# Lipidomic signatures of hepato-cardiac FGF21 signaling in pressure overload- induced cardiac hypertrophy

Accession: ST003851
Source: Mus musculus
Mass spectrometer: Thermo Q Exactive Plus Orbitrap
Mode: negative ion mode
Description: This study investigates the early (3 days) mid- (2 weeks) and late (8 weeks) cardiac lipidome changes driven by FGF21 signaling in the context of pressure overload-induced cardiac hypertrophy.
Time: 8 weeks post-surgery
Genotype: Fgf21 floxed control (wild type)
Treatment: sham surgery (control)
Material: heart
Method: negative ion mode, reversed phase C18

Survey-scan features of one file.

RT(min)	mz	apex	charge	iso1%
7.72	160.8850	2.5e5	-	-
7.72	946.5810	2.0e5	1	44
7.72	842.5918	1.2e5	-	-
7.72	479.0337	6.4e4	-	-
7.72	653.0446	6.2e4	-	-
7.73	992.5694	4.2e5	-	-
7.73	164.8943	4.1e5	-	-
7.73	220.8768	3.1e5	-	-
7.73	896.5863	2.5e5	-	-
7.73	864.6125	1.8e5	1	49
7.73	994.5738	1.4e5	-	-
7.73	913.5817	1.0e5	-	-
7.73	672.4983	9.9e4	-	-
7.73	887.5659	9.7e4	-	-
7.73	229.0089	8.4e4	-	-
7.73	154.9728	8.4e4	-	-
7.73	197.0022	7.5e4	-	-
7.75	189.8879	4.0e5	-	-
7.75	186.8870	3.4e5	-	-
7.75	159.8836	3.4e5	-	-
7.75	157.8840	2.1e5	-	-
7.75	224.8797	1.9e5	-	-
7.75	180.9722	1.3e5	-	-
7.75	206.9717	1.1e5	-	-
7.75	238.9320	7.4e4	-	-
7.75	235.1085	7.0e4	-	-
7.77	868.5647	4.0e5	1	50
7.77	216.8789	2.8e5	-	-
7.77	163.8864	2.1e5	-	-
7.77	218.8769	1.6e5	-	-
7.77	465.0180	1.0e5	-	-
7.77	180.8892	9.2e4	-	-
7.77	174.8868	8.5e4	-	-
7.77	715.0406	8.4e4	-	-
7.77	163.8880	8.0e4	-	-
7.77	178.9766	7.4e4	-	-
7.77	561.0371	7.3e4	-	-
7.77	177.8878	7.3e4	-	-
7.77	367.0204	7.0e4	-	-
7.77	389.0060	6.2e4	-	-
7.77	515.0518	6.1e4	-	-
7.78	993.5740	2.4e5	-	-
7.78	176.8864	1.3e5	-	-
7.78	172.8884	1.2e5	-	-
7.78	715.5759	9.6e4	-	-
7.78	877.7351	9.4e4	-	-
7.78	579.0279	8.0e4	-	-
7.78	547.0217	7.9e4	-	-
7.78	219.0045	7.1e4	-	-
7.78	747.6157	6.2e4	-	-
7.80	158.8848	3.3e5	-	-
7.80	1027.5236	3.2e5	-	-
7.80	203.9401	2.8e5	-	-
7.80	219.8780	2.7e5	-	-
7.80	1026.5239	1.9e5	-	-
7.80	870.4467	1.9e5	1	81
7.80	900.3935	1.9e5	-	-
7.80	178.8872	1.7e5	-	-
7.80	819.5522	1.5e5	-	-
7.80	221.8782	1.3e5	-	-
7.80	250.9944	1.3e5	-	-
7.80	862.5621	1.2e5	-	-
7.80	283.2642	1.2e5	-	-
7.80	415.0213	1.2e5	-	-
7.80	816.5560	1.2e5	-	-
7.80	898.3945	9.7e4	-	-
7.80	171.0187	9.6e4	-	-
7.81	198.9409	4.1e5	-	-
7.81	192.8894	3.7e5	-	-
7.81	155.8857	3.4e5	-	-
7.81	200.9392	3.0e5	-	-
7.81	172.0966	2.2e5	-	-
7.81	838.4330	1.2e5	1	68
7.81	230.9311	1.2e5	-	-
7.81	1029.5264	9.4e4	-	-
7.83	243.0773	1.2e5	-	-
7.83	897.3929	1.0e5	-	-
7.83	611.0338	8.2e4	-	-
7.83	501.0361	7.0e4	-	-
7.83	289.0113	6.7e4	-	-
7.83	353.0246	6.6e4	-	-
7.83	483.0087	6.2e4	-	-
7.83	633.0374	6.1e4	-	-
7.84	236.9299	1.5e5	-	-
7.84	365.0248	1.3e5	-	-
7.84	200.9971	1.0e5	-	-
7.84	543.0466	8.3e4	-	-
7.84	333.0180	7.8e4	-	-
7.84	693.0378	6.2e4	-	-
7.85	201.9400	4.1e5	-	-
7.85	233.9303	1.1e5	-	-
7.85	715.5658	9.2e4	-	-
7.85	356.9995	8.7e4	-	-
7.85	547.0581	6.1e4	-	-
7.87	767.5438	2.6e5	1	22
7.87	926.4105	2.3e5	1	40
7.87	925.4118	1.3e5	-	-
7.87	236.9953	6.3e4	-	-
7.88	864.4506	2.1e5	1	58
7.88	924.4114	1.3e5	-	-
7.88	920.4120	9.1e4	-	-
7.88	719.5271	7.4e4	-	-
7.88	212.8487	7.1e4	-	-
7.89	897.4583	2.5e5	-	-
7.89	923.4111	1.1e5	-	-
7.89	214.9930	1.0e5	-	-
7.89	583.0397	9.3e4	-	-
7.89	264.9907	8.0e4	-	-
7.89	401.0425	7.6e4	-	-
7.89	527.0347	6.8e4	-	-
7.89	399.0102	6.5e4	-	-
7.89	174.8598	6.1e4	-	-
7.89	268.9856	6.0e4	-	-
7.89	719.0535	6.0e4	-	-
7.89	655.0606	5.9e4	-	-
7.91	1482.0917	1.2e5	1	88
7.91	222.9994	6.4e4	-	-
7.91	824.5816	6.3e4	-	-
7.92	192.9884	1.1e5	-	-
7.92	860.4544	6.7e4	-	-
7.92	300.9919	6.4e4	-	-
7.92	647.0530	6.1e4	-	-
7.92	589.0318	6.0e4	-	-
7.93	718.5412	3.1e5	1	43
7.93	927.4909	1.4e5	-	-
7.93	188.9971	8.5e4	-	-
7.93	255.2330	7.8e4	-	-
7.93	307.0022	6.3e4	-	-
7.94	836.5819	2.6e5	1	53
7.94	437.0232	1.1e5	-	-
7.94	832.7527	1.0e5	-	-
7.94	846.5483	9.6e4	-	-
7.94	768.5323	8.4e4	-	-
7.94	209.0035	6.5e4	-	-
7.94	257.0050	6.2e4	-	-
7.96	833.7591	3.2e5	-	-
7.96	892.5385	1.8e5	1	52
7.96	898.4610	1.4e5	1	43
7.96	234.9291	1.1e5	-	-
7.96	896.4602	9.0e4	-	-
7.96	262.9949	8.0e4	-	-
7.96	171.0189	7.8e4	-	-
7.96	429.0370	7.4e4	-	-
7.97	175.8877	1.1e5	-	-
7.97	373.0111	1.1e5	-	-
7.97	251.1401	7.2e4	-	-
7.97	433.0119	6.7e4	-	-
7.98	850.5977	1.7e5	1	66
7.98	795.5514	1.5e5	1	45
7.98	355.0203	1.3e5	-	-
7.98	221.1290	1.1e5	-	-
7.98	926.4929	1.0e5	-	-
7.98	197.0022	8.7e4	-	-
7.98	633.0371	7.0e4	-	-
7.98	455.0143	6.7e4	-	-
7.98	230.9874	6.5e4	-	-
7.98	258.0076	6.3e4	-	-
7.99	814.5981	2.8e5	-	-
7.99	928.4920	9.8e4	-	-
7.99	479.0339	7.1e4	-	-
7.99	515.0150	6.2e4	-	-
8.00	212.9972	7.7e4	-	-
8.00	301.0118	6.0e4	-	-
8.02	341.8578	6.9e4	-	-
8.03	815.6012	1.5e5	-	-
8.03	802.5622	9.7e4	1	60
8.03	763.6044	9.1e4	-	-
8.03	423.0084	6.9e4	-	-
8.04	172.0968	3.5e5	-	-
8.04	447.0278	9.1e4	-	-
8.04	180.9883	7.9e4	-	-
8.04	232.9295	7.5e4	-	-
8.04	342.8555	7.5e4	-	-
8.04	861.5937	7.5e4	-	-
8.04	368.9997	6.6e4	-	-
8.04	289.0116	6.5e4	-	-
8.04	267.0063	6.5e4	-	-
8.05	158.0810	4.0e5	-	-
8.05	161.8844	3.8e5	-	-
8.05	186.1125	1.3e5	-	-
8.05	156.9797	8.8e4	-	-
8.05	162.9976	7.3e4	-	-
8.07	161.8883	8.3e4	-	-
8.07	874.4708	6.6e4	1	74
8.07	519.0268	6.6e4	-	-
8.07	495.0285	6.4e4	-	-
8.07	361.0109	6.0e4	-	-
8.07	445.0121	6.0e4	-	-
8.08	154.9913	7.6e4	-	-
8.08	939.4703	6.9e4	-	-
8.09	246.9998	9.5e4	-	-
8.09	923.4748	8.5e4	1	59
8.09	890.4654	7.4e4	-	-
8.09	569.0243	6.5e4	-	-
8.09	224.9951	6.0e4	-	-
8.09	515.0515	5.9e4	-	-
8.10	219.1133	8.9e4	-	-
8.11	161.8844	4.1e5	-	-
8.11	315.0077	6.7e4	-	-
8.11	349.0134	6.2e4	-	-
8.13	872.5645	1.3e5	-	-
8.13	487.0208	9.3e4	-	-
8.13	511.0400	6.8e4	-	-
8.14	561.0370	6.7e4	-	-
8.15	158.8848	3.5e5	-	-
8.15	847.4421	1.3e5	-	-
8.15	866.5928	1.1e5	1	61
8.15	405.0173	9.0e4	-	-
8.15	741.5824	6.2e4	-	-
8.16	821.5668	2.8e5	-	-
8.16	798.4400	1.5e5	1	58
8.16	279.1715	7.8e4	-	-
8.16	160.9726	6.5e4	-	-
8.16	541.0508	6.4e4	-	-
8.18	842.5928	9.4e4	-	-
8.18	397.0311	7.2e4	-	-
8.18	814.4333	7.0e4	-	-
8.18	565.0489	6.3e4	-	-
8.18	815.4358	6.0e4	-	-
8.19	206.9417	2.8e5	-	-
8.19	838.5611	1.8e5	1	53
8.19	1458.0909	1.5e5	1	77
8.19	323.0136	1.1e5	-	-
8.19	186.9978	9.8e4	-	-
8.19	621.0382	6.2e4	-	-
8.19	353.0047	6.1e4	-	-
8.19	340.8598	6.1e4	-	-
8.19	541.0310	6.0e4	-	-
8.21	953.5065	2.8e5	1	59
8.21	918.5547	2.6e5	1	77
8.21	744.5372	1.1e5	-	-
8.21	291.0074	1.0e5	-	-
8.21	741.5930	7.6e4	-	-
8.21	156.0653	6.5e4	-	-
8.21	629.0620	6.2e4	-	-
8.22	818.5711	3.3e5	1	66
8.22	822.5700	1.4e5	1	32
8.22	273.0169	1.0e5	-	-
8.22	230.9881	8.2e4	-	-
8.22	873.5676	7.9e4	-	-
8.22	675.0472	6.5e4	-	-
8.24	952.5078	1.9e5	-	-
8.24	387.0270	8.9e4	-	-
8.24	281.2488	6.7e4	-	-
8.25	337.0297	8.5e4	-	-
8.25	824.5819	8.3e4	-	-
8.25	202.9929	7.7e4	-	-
8.25	401.0060	7.6e4	-	-
8.26	163.8884	7.2e4	-	-
8.26	742.6326	6.6e4	-	-
8.26	369.0361	6.5e4	-	-
8.26	308.9979	6.2e4	-	-
8.26	827.6289	1.4e5	1	50
8.26	909.4595	1.2e5	1	67
8.28	876.4501	8.4e4	-	-
8.28	862.5610	8.4e4	-	-
8.28	283.0012	7.9e4	-	-
8.28	279.1637	6.0e4	-	-
8.29	843.5936	1.2e5	-	-
8.29	204.9886	8.4e4	-	-
8.29	533.0425	6.9e4	-	-
8.30	599.5010	2.7e5	1	40
8.30	762.6011	1.7e5	-	-
8.30	864.6133	9.8e4	1	53
8.30	696.4886	9.2e4	1	49
8.30	936.4105	8.3e4	-	-
8.30	529.0307	7.5e4	-	-
8.30	403.0216	7.1e4	-	-
8.30	371.0153	6.8e4	-	-
8.30	463.0225	6.0e4	-	-
8.31	210.8473	9.3e4	-	-
8.31	245.0041	9.0e4	-	-
8.31	383.0155	8.4e4	-	-
8.31	356.9990	8.2e4	-	-
8.31	281.0053	6.9e4	-	-
8.31	474.2864	6.7e4	-	-
8.31	787.5498	6.2e4	-	-
8.31	242.9056	6.1e4	-	-
8.33	178.8576	2.0e5	-	-
8.33	838.5964	1.2e5	1	48
8.33	176.8578	7.8e4	-	-
8.33	159.9776	6.9e4	-	-
8.33	230.9882	6.4e4	-	-
8.34	860.4549	2.3e5	1	61
8.34	871.5829	1.4e5	1	52
8.34	451.0392	9.0e4	-	-
8.34	941.4726	8.1e4	-	-
8.34	180.8548	7.1e4	-	-
8.34	212.9973	6.5e4	-	-
8.34	437.0238	6.0e4	-	-
8.34	284.9970	6.0e4	-	-
8.36	767.5431	1.5e5	-	-
8.36	209.8490	1.3e5	-	-
8.36	968.5698	1.2e5	-	-
8.36	206.8499	1.0e5	-	-
8.36	824.4542	9.5e4	-	-
8.36	249.0189	7.9e4	-	-
8.36	935.4112	7.4e4	-	-
8.36	244.8228	6.4e4	-	-
8.36	539.0348	6.4e4	-	-
8.36	483.0088	6.0e4	-	-
8.37	178.8576	2.4e5	-	-
8.37	212.8486	2.4e5	-	-
8.37	808.5506	2.2e5	1	36
8.37	210.8476	1.2e5	-	-
8.37	1003.5221	1.2e5	-	-
8.37	233.0038	1.1e5	-	-
8.37	267.0094	1.0e5	-	-
8.37	363.0294	6.9e4	-	-
8.37	243.8239	6.2e4	-	-
8.37	507.0282	5.9e4	-	-
8.39	176.8580	1.5e5	-	-
8.39	1002.5227	8.4e4	-	-
8.39	152.9956	8.1e4	-	-
8.39	441.0187	6.9e4	-	-
8.39	503.0157	6.9e4	-	-
8.39	269.2122	6.5e4	-	-
8.39	653.0446	6.3e4	-	-
8.39	709.6473	6.2e4	-	-
8.40	726.5356	1.6e5	-	-
8.40	399.0101	1.2e5	-	-
8.40	179.8590	1.2e5	-	-
8.40	609.0386	8.2e4	-	-
8.40	725.0460	7.2e4	-	-
8.40	331.0229	6.1e4	-	-
8.41	214.8507	9.0e4	-	-
8.41	513.0188	8.4e4	-	-
8.41	150.8882	8.1e4	-	-
8.41	545.0255	7.2e4	-	-
8.42	804.5552	1.9e5	-	-
8.42	862.5972	1.9e5	-	-
8.42	844.5635	1.1e5	-	-
8.42	179.8559	8.0e4	-	-
8.42	523.0234	7.7e4	-	-
8.42	413.0255	7.7e4	-	-
8.42	332.9982	6.5e4	-	-
8.43	913.5821	1.4e5	-	-
8.43	381.0191	1.3e5	-	-
8.43	164.9957	6.2e4	-	-
8.44	940.4710	2.6e5	-	-
8.44	889.4745	2.2e5	-	-
8.45	766.5404	3.1e5	-	-
8.45	252.9929	1.0e5	-	-
8.45	577.0319	8.3e4	-	-
8.46	178.8575	1.9e5	-	-
8.47	283.2643	1.5e5	-	-
8.47	311.1631	1.1e5	-	-
8.47	334.9976	7.3e4	-	-
8.48	971.4262	4.0e5	1	30
8.48	789.8138	1.9e5	-	-
8.48	349.0132	1.3e5	-	-
8.48	339.0079	8.4e4	-	-
8.50	834.5662	1.3e5	1	64
8.51	515.0156	7.4e4	-	-
8.52	791.2760	1.7e5	-	-
8.52	858.5273	1.7e5	1	72
8.52	773.5327	1.2e5	-	-
8.52	161.9123	7.8e4	-	-
8.53	327.2332	1.2e5	-	-
8.53	772.5310	9.9e4	-	-
8.53	317.0063	9.7e4	-	-
8.53	176.8578	8.4e4	-	-
8.53	171.0188	7.3e4	-	-
8.53	559.0205	7.0e4	-	-
8.55	201.8581	8.8e4	-	-
8.55	187.0965	6.5e4	-	-
8.56	212.8486	2.8e5	-	-
8.56	916.4817	2.4e5	1	56
8.56	182.8555	1.7e5	-	-
8.56	206.8499	1.4e5	-	-
8.57	178.8577	2.9e5	-	-
8.57	174.8598	2.3e5	-	-
8.57	179.8590	1.6e5	-	-
8.57	336.8562	7.4e4	-	-
8.57	245.8242	6.3e4	-	-
8.58	180.8584	3.6e5	-	-
8.58	177.8588	2.7e5	-	-
8.58	938.4711	1.8e5	-	-
8.58	182.8605	1.7e5	-	-
8.58	211.8493	9.2e4	-	-
8.58	194.9877	6.8e4	-	-
8.58	619.0415	6.2e4	-	-
8.58	559.0412	6.1e4	-	-
8.60	939.4700	4.2e5	-	-
8.60	750.5358	2.9e5	-	-
8.60	700.5299	2.0e5	1	46
8.60	246.8237	1.7e5	-	-
8.60	210.8479	1.3e5	-	-
8.60	176.8584	1.2e5	-	-
8.60	240.8249	1.2e5	-	-
8.60	214.8507	1.0e5	-	-
8.60	848.4557	9.1e4	1	81
8.60	519.0270	8.2e4	-	-
8.60	477.0181	7.8e4	-	-
8.60	337.0298	7.4e4	-	-
8.60	871.5833	6.4e4	-	-
8.60	333.8565	6.2e4	-	-
8.60	517.0312	6.2e4	-	-
8.60	549.0377	6.0e4	-	-
8.62	774.5454	3.1e5	-	-
